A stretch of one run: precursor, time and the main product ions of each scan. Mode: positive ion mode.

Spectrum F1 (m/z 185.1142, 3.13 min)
mz:95.0872 ab:10.3
mz:97.9674 ab:9.3
mz:137.0958 ab:8.1
mz:141.9559 ab:10.9
mz:145.1016 ab:10.5
mz:145.9282 ab:8.1
mz:160.1128 ab:10.9
mz:163.1131 ab:9.9
mz:183.0980 ab:8.5
mz:185.1149 ab:100.0

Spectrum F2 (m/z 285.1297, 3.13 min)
mz:106.9277 ab:13.1
mz:122.8296 ab:13.4
mz:149.1750 ab:13.6
mz:157.0251 ab:13.1
mz:171.8443 ab:14.0
mz:192.1786 ab:12.2
mz:205.1995 ab:17.5
mz:209.0952 ab:12.8
mz:266.8824 ab:19.0
mz:285.1310 ab:100.0

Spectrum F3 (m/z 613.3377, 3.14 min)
mz:241.0723 ab:31.8
mz:388.2298 ab:43.9
mz:467.1947 ab:32.5
mz:494.2647 ab:37.6
mz:525.1209 ab:43.9
mz:568.4732 ab:38.2
mz:579.0182 ab:42.7
mz:585.0634 ab:39.5
mz:611.8353 ab:33.1
mz:613.3399 ab:100.0

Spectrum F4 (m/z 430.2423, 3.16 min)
mz:99.0420 ab:5.4
mz:115.0371 ab:6.9
mz:123.1174 ab:8.2
mz:159.0610 ab:4.6
mz:216.1238 ab:33.8
mz:241.0672 ab:5.1
mz:267.1596 ab:4.6
mz:425.4740 ab:3.7
mz:427.1424 ab:4.6
mz:430.2437 ab:100.0

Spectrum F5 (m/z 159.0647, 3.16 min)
mz:98.9766 ab:39.3
mz:132.0832 ab:41.9
mz:133.0686 ab:27.3
mz:139.9088 ab:28.2
mz:143.0430 ab:39.3
mz:146.9566 ab:32.5
mz:157.1149 ab:34.2
mz:159.0648 ab:100.0

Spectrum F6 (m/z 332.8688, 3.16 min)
mz:184.1443 ab:55.9
mz:190.1230 ab:53.9
mz:199.1324 ab:42.2
mz:227.0580 ab:44.1
mz:233.1564 ab:50.0
mz:250.1617 ab:66.7
mz:261.8277 ab:100.0
mz:262.1629 ab:52.0
mz:288.8604 ab:60.8
mz:315.8052 ab:57.9

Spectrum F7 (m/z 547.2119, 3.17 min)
mz:213.1233 ab:32.0
mz:251.1315 ab:32.0
mz:291.1248 ab:49.0
mz:356.2094 ab:34.0
mz:466.1713 ab:32.6
mz:502.5332 ab:40.1
mz:506.6015 ab:32.6
mz:526.9725 ab:36.1
mz:532.7832 ab:34.7
mz:547.2113 ab:100.0

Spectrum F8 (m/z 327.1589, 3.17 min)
mz:115.0555 ab:88.3
mz:137.0614 ab:53.2
mz:145.0711 ab:52.1
mz:183.0979 ab:46.8
mz:205.0712 ab:50.0
mz:238.1025 ab:64.9
mz:241.0753 ab:100.0
mz:293.1693 ab:46.8
mz:311.0661 ab:57.5
mz:311.1433 ab:50.0

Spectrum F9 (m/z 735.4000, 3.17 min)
mz:267.1198 ab:38.4
mz:559.2903 ab:46.6
mz:581.1799 ab:39.1
mz:602.1948 ab:37.6
mz:627.0119 ab:37.6
mz:680.0529 ab:44.4
mz:699.8290 ab:45.1
mz:731.8621 ab:51.9
mz:732.7111 ab:43.6
mz:735.3893 ab:100.0

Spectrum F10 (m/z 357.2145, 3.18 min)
mz:101.0225 ab:18.1
mz:112.9792 ab:21.6
mz:132.1083 ab:22.7
mz:227.1800 ab:24.8
mz:245.1852 ab:39.4
mz:250.1500 ab:63.5
mz:251.1566 ab:34.0
mz:263.1608 ab:21.6
mz:315.0098 ab:18.1
mz:357.2121 ab:100.0

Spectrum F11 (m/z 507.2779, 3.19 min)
mz:219.1487 ab:48.7
mz:229.1530 ab:38.8
mz:243.1365 ab:35.5
mz:267.1001 ab:38.2
mz:340.2181 ab:34.9
mz:480.2370 ab:33.5
mz:488.8368 ab:47.4
mz:493.9236 ab:36.8
mz:505.0704 ab:44.7
mz:507.2802 ab:100.0

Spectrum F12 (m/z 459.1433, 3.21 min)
mz:156.0738 ab:20.0
mz:219.0976 ab:16.1
mz:240.0720 ab:18.1
mz:241.0320 ab:16.9
mz:241.0674 ab:100.0
mz:242.0701 ab:16.9
mz:286.1441 ab:20.4
mz:303.0830 ab:16.5
mz:454.3950 ab:26.9
mz:457.0121 ab:21.9

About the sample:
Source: Homo sapiens
Acquired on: maXis
Preparation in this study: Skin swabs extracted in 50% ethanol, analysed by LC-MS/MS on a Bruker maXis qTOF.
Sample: material: facial skin swab; time: day 1
Study: 3D molecular analysis of skin surface Time Course -man-Face. MS/MS Data
Repository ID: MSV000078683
